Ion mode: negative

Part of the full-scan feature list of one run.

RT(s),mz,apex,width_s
304,498.172,1.1e1,4
304,229.011,6.1e0,5
305,389.119,1.1e1,5
306,427.095,2.6e1,4
306,100.931,9.6e0,11
306,401.118,1.4e1,7
307,162.979,1.1e1,3
307,178.841,1.0e1,3
307,118.991,8.5e0,4
307,180.894,6.8e0,5
307,119.048,4.1e0,5
308,656.102,1.8e1,3
308,183.015,1.5e1,5
308,206.972,1.3e1,6
308,657.109,1.4e1,4
308,821.238,7.1e0,4
308,190.927,5.2e0,5
309,535.315,1.6e1,3
309,101.943,1.0e1,6
309,127.873,5.1e0,3
310,814.177,5.1e0,4
310,679.297,4.7e0,4
310,819.226,1.6e1,3
311,678.136,2.5e1,4
311,898.135,2.4e1,4
311,115.010,6.1e0,6
311,533.152,1.4e1,4
312,103.918,1.2e1,6
312,434.049,7.6e0,5
313,174.872,6.5e0,4
313,102.945,2.0e1,6
313,577.147,1.4e1,3
313,427.093,1.3e1,5
314,679.117,9.9e0,4
314,125.874,8.1e0,4
314,745.205,7.1e0,9
315,112.983,6.1e0,5
315,117.934,8.5e0,2
316,100.936,7.1e0,3
316,469.799,4.1e0,4
